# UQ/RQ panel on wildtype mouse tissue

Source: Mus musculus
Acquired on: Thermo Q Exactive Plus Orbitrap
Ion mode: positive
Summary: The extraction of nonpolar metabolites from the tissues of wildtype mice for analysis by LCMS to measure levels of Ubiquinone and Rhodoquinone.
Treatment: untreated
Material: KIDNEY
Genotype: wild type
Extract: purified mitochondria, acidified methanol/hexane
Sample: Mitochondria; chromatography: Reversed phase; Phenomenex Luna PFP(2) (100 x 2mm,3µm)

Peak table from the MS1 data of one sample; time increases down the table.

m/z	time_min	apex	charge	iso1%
763.599	10.59	1.0e5	-	-
758.854	10.59	4.9e4	-	-
875.731	10.59	4.7e4	-	-
797.577	10.59	9.7e4	-	-
890.587	10.59	6.4e4	-	-
878.582	10.59	8.8e4	-	-
848.467	10.60	4.6e4	-	-
885.552	10.60	1.3e5	-	-
761.215	10.60	8.0e4	-	-
874.719	10.60	7.7e4	-	-
926.551	10.61	5.2e4	-	-
770.584	10.61	1.2e5	-	-
931.538	10.61	4.8e4	-	-
831.556	10.61	1.1e5	-	-
908.522	10.61	6.3e4	-	-
874.477	10.61	6.1e4	-	-
965.490	10.61	4.3e4	-	-
870.563	10.61	4.2e4	-	-
792.834	10.61	8.8e4	-	-
766.250	10.62	4.2e4	-	-
868.476	10.62	5.1e4	-	-
864.452	10.62	4.1e4	-	-
822.597	10.62	6.6e4	-	-
908.539	10.62	5.2e4	-	-
927.530	10.62	4.8e4	-	-
856.572	10.63	7.8e4	-	-
855.560	10.63	5.5e4	-	-
799.539	10.63	4.6e4	-	-
848.469	10.63	3.9e4	-	-
747.570	10.63	1.4e5	-	-
763.616	10.63	9.2e4	-	-
863.568	10.63	5.1e4	-	-
663.451	10.63	4.2e4	-	-
875.480	10.63	4.1e4	-	-
772.520	10.64	1.2e5	1	66
805.570	10.64	8.4e4	-	-
719.544	10.64	4.5e4	-	-
886.540	10.64	7.9e4	-	-
852.554	10.64	6.6e4	-	-
763.495	10.64	4.5e4	-	-
800.679	10.64	4.3e4	-	-
844.533	10.64	4.2e4	-	-
950.760	10.64	4.1e4	-	-
965.485	10.64	3.9e4	-	-
845.564	10.64	7.2e4	-	-
822.613	10.64	7.5e4	-	-
871.559	10.64	4.0e4	-	-
826.548	10.65	4.2e4	-	-
761.209	10.65	6.1e4	-	-
874.477	10.65	5.7e4	-	-
874.724	10.65	7.3e4	-	-
722.501	10.65	6.1e4	-	-
908.518	10.65	6.6e4	-	-
761.218	10.66	5.5e4	-	-
868.494	10.66	4.3e4	-	-
797.600	10.66	8.0e4	-	-
861.538	10.66	6.3e4	-	-
846.553	10.66	4.3e4	-	-
874.472	10.66	7.2e4	-	-
822.597	10.66	6.6e4	-	-
874.704	10.67	6.8e4	-	-
886.548	10.67	7.3e4	-	-
761.214	10.67	6.4e4	-	-
890.585	10.67	5.6e4	-	-
864.462	10.67	4.1e4	-	-
944.514	10.67	4.0e4	-	-
793.348	10.67	7.7e4	-	-
913.568	10.67	5.9e4	-	-
926.551	10.67	5.4e4	-	-
763.594	10.68	9.3e4	-	-
879.575	10.68	4.3e4	-	-
772.535	10.68	1.3e5	-	-
706.545	10.68	6.4e4	-	-
606.550	10.68	4.3e4	-	-
722.508	10.69	6.7e4	-	-
895.527	10.69	5.8e4	-	-
802.546	10.69	4.9e4	-	-
816.697	10.69	5.9e4	-	-
805.572	10.69	7.8e4	-	-
792.196	10.69	5.7e4	-	-
896.501	10.69	5.0e4	-	-
940.470	10.69	4.1e4	-	-
763.616	10.70	9.6e4	-	-
824.434	10.70	6.4e4	-	-
771.603	10.70	4.1e4	-	-
935.535	10.70	4.0e4	-	-
852.550	10.70	6.6e4	-	-
851.494	10.70	5.1e4	-	-
896.520	10.70	4.4e4	-	-
918.523	10.70	4.0e4	-	-
942.484	10.71	6.4e4	-	-
925.742	10.71	4.6e4	-	-
869.549	10.71	4.3e4	-	-
793.286	10.71	9.3e4	-	-
706.534	10.71	6.9e4	-	-
950.546	10.71	4.0e4	-	-
874.722	10.71	8.6e4	-	-
845.552	10.71	7.2e4	1	71
868.483	10.71	4.7e4	-	-
881.597	10.71	4.6e4	-	-
722.501	10.71	5.9e4	-	-
966.483	10.71	4.0e4	-	-
766.249	10.72	4.3e4	-	-
879.566	10.72	3.9e4	-	-
844.533	10.72	4.5e4	-	-
927.541	10.72	4.2e4	-	-
792.835	10.72	8.8e4	-	-
908.530	10.72	7.4e4	-	-
863.566	10.72	5.2e4	-	-
975.414	10.72	4.4e4	-	-
822.602	10.73	7.0e4	-	-
803.543	10.73	4.6e4	-	-
871.558	10.73	4.0e4	-	-
831.574	10.73	8.1e4	-	-
773.532	10.73	6.1e4	-	-
897.502	10.73	4.3e4	-	-
913.569	10.73	5.4e4	-	-
861.534	10.73	6.4e4	-	-
792.346	10.73	1.5e5	-	-
908.594	10.74	4.4e4	-	-
896.494	10.74	4.0e4	-	-
854.573	10.74	7.7e4	-	-
908.512	10.74	5.7e4	-	-
802.542	10.74	4.5e4	-	-
870.559	10.74	4.0e4	-	-
798.535	10.74	8.2e4	-	-
822.595	10.75	5.9e4	-	-
730.569	10.75	4.7e4	-	-
966.484	10.75	4.0e4	-	-
874.712	10.75	8.3e4	-	-
852.560	10.75	6.7e4	-	-
890.461	10.75	5.1e4	-	-
896.511	10.75	4.7e4	-	-
960.512	10.75	4.0e4	-	-
800.546	10.75	8.4e4	-	-
773.541	10.76	4.6e4	-	-
886.728	10.76	4.0e4	-	-
762.221	10.76	3.9e4	-	-
797.600	10.76	8.7e4	-	-
871.562	10.76	4.4e4	-	-
824.457	10.77	5.9e4	-	-
792.195	10.77	5.8e4	-	-
846.553	10.77	4.1e4	-	-
919.533	10.77	4.0e4	-	-
874.472	10.77	6.1e4	-	-
908.533	10.77	5.2e4	-	-
874.724	10.77	7.3e4	-	-
868.479	10.77	4.4e4	-	-
822.597	10.78	5.4e4	-	-
722.510	10.78	5.3e4	-	-
763.496	10.78	4.2e4	-	-
918.524	10.78	3.9e4	-	-
766.249	10.79	4.1e4	-	-
861.525	10.79	4.8e4	-	-
926.559	10.79	4.7e4	-	-
722.499	10.79	5.3e4	-	-
874.712	10.79	7.9e4	-	-
861.549	10.79	7.7e4	-	-
822.616	10.79	7.4e4	-	-
792.834	10.79	1.0e5	1	62
927.754	10.79	8.1e4	-	-
805.574	10.79	7.9e4	-	-
798.539	10.79	7.6e4	-	-
845.562	10.79	7.6e4	-	-
870.555	10.79	4.3e4	-	-
773.527	10.80	7.7e4	-	-
763.592	10.80	9.9e4	-	-
881.585	10.80	4.9e4	-	-
895.529	10.81	5.6e4	-	-
771.598	10.81	4.1e4	-	-
940.460	10.81	4.0e4	-	-
950.533	10.81	4.2e4	-	-
868.494	10.82	4.7e4	-	-
799.679	10.82	6.3e4	-	-
792.985	10.82	5.7e4	-	-
879.574	10.82	5.6e4	-	-
844.530	10.82	4.2e4	-	-
927.756	10.83	6.6e4	-	-
822.616	10.83	6.6e4	-	-
908.517	10.83	6.0e4	-	-
881.501	10.83	4.1e4	-	-
890.588	10.84	5.8e4	-	-
822.599	10.84	6.3e4	-	-
706.547	10.84	4.5e4	-	-
805.564	10.85	6.7e4	-	-
799.670	10.85	6.6e4	-	-
908.534	10.85	6.4e4	-	-
850.491	10.85	6.4e4	-	-
826.564	10.85	4.4e4	-	-
831.556	10.85	7.9e4	-	-
801.552	10.86	5.4e4	-	-
881.568	10.86	4.1e4	-	-
753.551	10.86	7.5e4	-	-
871.559	10.86	4.0e4	-	-
853.560	10.86	5.1e4	-	-
792.196	10.87	5.6e4	-	-
966.483	10.87	4.0e4	-	-
874.719	10.87	7.0e4	-	-
805.574	10.87	7.0e4	-	-
854.569	10.87	6.7e4	-	-
816.697	10.87	5.3e4	-	-
798.539	10.87	6.5e4	-	-
925.515	10.87	4.6e4	-	-
868.480	10.87	4.3e4	-	-
858.486	10.87	1.3e5	-	-
824.458	10.87	6.0e4	-	-
820.043	10.87	5.4e4	-	-
706.547	10.87	4.8e4	-	-
881.585	10.87	4.5e4	-	-
852.571	10.88	6.1e4	-	-
927.741	10.88	5.1e4	-	-
918.530	10.88	4.8e4	-	-
864.456	10.88	4.4e4	-	-
891.486	10.88	4.8e4	-	-
884.506	10.89	1.4e5	-	-
799.673	10.89	6.4e4	-	-
874.710	10.89	6.0e4	-	-
802.543	10.89	4.4e4	-	-
831.577	10.89	6.2e4	-	-
861.536	10.89	8.2e4	-	-
822.597	10.89	6.4e4	1	34
848.451	10.89	5.3e4	-	-
858.507	10.89	1.4e5	-	-
908.521	10.89	7.1e4	-	-
879.588	10.89	5.4e4	-	-
802.565	10.89	4.3e4	-	-
965.490	10.90	5.9e4	-	-
803.550	10.90	5.2e4	-	-
867.456	10.90	9.3e4	-	-
935.529	10.90	4.5e4	-	-
874.472	10.90	6.3e4	-	-
613.518	10.90	5.8e4	-	-
939.468	10.90	5.7e4	-	-
870.464	10.90	3.9e4	-	-
861.549	10.90	9.1e4	-	-
886.543	10.91	7.9e4	-	-
860.517	10.91	1.4e5	-	-
851.480	10.91	6.8e4	-	-
891.478	10.91	5.1e4	-	-
863.549	10.91	5.0e4	-	-
943.483	10.92	1.3e5	-	-
706.535	10.92	5.3e4	-	-
820.460	10.92	4.5e4	-	-
885.548	10.92	1.3e5	-	-
942.482	10.92	7.8e4	-	-
842.475	10.92	4.7e4	-	-
855.561	10.92	4.4e4	-	-
824.442	10.92	1.3e5	-	-
770.584	10.92	1.1e5	-	-
804.054	10.92	5.1e4	-	-
802.564	10.92	4.6e4	-	-
881.586	10.92	3.9e4	-	-
890.465	10.92	6.0e4	-	-
844.479	10.92	4.1e4	-	-
920.526	10.92	3.9e4	-	-
864.447	10.92	4.6e4	-	-
805.585	10.93	4.7e4	-	-
825.465	10.93	4.7e4	-	-
852.555	10.93	5.0e4	-	-
830.558	10.93	1.1e5	-	-
940.458	10.93	5.6e4	-	-
852.577	10.93	5.2e4	-	-
899.517	10.93	4.4e4	-	-
868.453	10.93	1.3e5	1	56
858.508	10.93	1.2e5	-	-
944.486	10.93	1.0e5	-	-
886.527	10.93	8.2e4	-	-
738.508	10.93	5.2e4	-	-
897.506	10.94	8.3e4	-	-
967.483	10.94	6.1e4	-	-
803.548	10.94	5.9e4	-	-
822.442	10.94	1.3e5	-	-
825.444	10.94	6.6e4	-	-
939.453	10.94	5.9e4	-	-
879.592	10.94	5.3e4	-	-
830.451	10.94	5.2e4	-	-
875.486	10.94	4.2e4	-	-
870.445	10.94	7.3e4	-	-
908.505	10.94	6.1e4	-	-
805.574	10.94	6.1e4	-	-
891.477	10.94	4.0e4	-	-
869.471	10.95	6.0e4	-	-
860.507	10.95	1.3e5	-	-
780.445	10.95	7.5e4	1	60
863.513	10.95	5.3e4	-	-
798.575	10.95	4.5e4	-	-
842.469	10.95	4.1e4	-	-
885.518	10.95	1.2e5	-	-
823.441	10.95	8.6e4	-	-
848.471	10.95	4.5e4	-	-
968.490	10.96	4.6e4	-	-
945.482	10.96	8.0e4	1	60
802.559	10.96	4.6e4	-	-
772.535	10.96	9.2e4	-	-
793.838	10.96	4.6e4	-	-
798.452	10.96	4.5e4	-	-
848.453	10.97	4.7e4	-	-
797.580	10.97	6.9e4	-	-
841.582	10.97	5.2e4	-	-
830.450	10.97	4.3e4	-	-
862.506	10.97	6.9e4	-	-
885.521	10.97	1.1e5	1	76
706.538	10.97	5.1e4	-	-
802.540	10.97	4.1e4	-	-
799.673	10.98	5.6e4	-	-
898.518	10.98	5.6e4	-	-
856.571	10.98	4.8e4	-	-
831.558	10.98	6.4e4	-	-
927.759	10.98	6.0e4	-	-
848.455	10.98	5.1e4	-	-
805.567	10.98	5.1e4	-	-
852.552	10.98	4.1e4	-	-
861.556	10.99	8.4e4	-	-
738.497	10.99	5.7e4	-	-
789.666	10.99	4.1e4	-	-
800.563	10.99	7.5e4	-	-
908.512	10.99	7.2e4	-	-
862.519	10.99	6.8e4	-	-
881.582	10.99	4.3e4	-	-
890.581	10.99	6.1e4	-	-
825.466	10.99	4.2e4	-	-
927.745	10.99	6.2e4	-	-
927.532	10.99	4.0e4	-	-
926.549	10.99	5.0e4	-	-
870.467	11.00	4.6e4	-	-
860.535	11.00	1.2e5	-	-
885.531	11.00	1.2e5	-	-
738.507	11.00	5.7e4	-	-
805.580	11.00	5.6e4	-	-
822.595	11.00	5.1e4	-	-
799.669	11.00	5.1e4	-	-
881.595	11.00	4.1e4	-	-
870.450	11.00	6.5e4	-	-
874.712	11.01	6.8e4	-	-
852.556	11.01	6.7e4	-	-
854.582	11.01	6.5e4	-	-
965.497	11.01	4.2e4	-	-
854.562	11.01	5.6e4	-	-
869.443	11.01	5.6e4	-	-
799.673	11.01	5.9e4	-	-
926.529	11.01	5.4e4	-	-
913.575	11.01	6.5e4	-	-
799.041	11.02	4.1e4	-	-
772.533	11.02	1.0e5	-	-
874.719	11.02	7.7e4	-	-
851.474	11.02	6.9e4	-	-
738.508	11.02	4.3e4	-	-
763.580	11.02	1.1e5	-	-
812.064	11.02	4.0e4	-	-
858.493	11.03	1.1e5	-	-
822.460	11.03	5.1e4	-	-
858.511	11.03	1.1e5	-	-
862.533	11.03	6.6e4	-	-
831.578	11.03	6.5e4	-	-
875.501	11.03	5.0e4	-	-
738.500	11.03	4.9e4	-	-
856.573	11.03	4.7e4	-	-
848.473	11.03	4.0e4	-	-
886.535	11.03	8.3e4	-	-
805.583	11.03	6.3e4	-	-
873.701	11.03	5.6e4	-	-
861.557	11.04	9.5e4	-	-
831.555	11.04	5.9e4	-	-
763.549	11.04	1.3e5	-	-
798.557	11.04	6.6e4	-	-
824.461	11.04	6.4e4	-	-
898.529	11.04	4.4e4	-	-
802.547	11.05	4.7e4	-	-
763.561	11.05	1.2e5	-	-
856.565	11.05	5.8e4	-	-
897.510	11.05	5.6e4	-	-
842.501	11.06	5.5e4	-	-
873.712	11.06	4.9e4	-	-
738.509	11.06	4.9e4	-	-
927.758	11.06	6.5e4	-	-
823.448	11.06	4.1e4	-	-
860.540	11.06	1.0e5	-	-
852.553	11.06	6.1e4	1	59
797.582	11.06	6.0e4	-	-
913.591	11.06	5.0e4	-	-
826.547	11.07	3.9e4	-	-
862.555	11.07	4.6e4	-	-
772.542	11.08	1.1e5	-	-
881.591	11.08	5.1e4	-	-
874.477	11.08	7.1e4	-	-
846.555	11.08	5.8e4	-	-
844.540	11.08	5.6e4	-	-
852.566	11.08	7.0e4	-	-
831.578	11.08	6.0e4	-	-
799.677	11.08	5.2e4	-	-
770.588	11.09	9.9e4	-	-
611.538	11.09	4.0e4	1	34
846.572	11.09	4.3e4	-	-
949.510	11.09	4.9e4	-	-
705.595	11.09	6.2e4	-	-
927.742	11.09	5.8e4	-	-
856.578	11.09	5.2e4	-	-
908.529	11.10	5.7e4	-	-
831.553	11.10	7.3e4	-	-
799.668	11.10	4.9e4	-	-
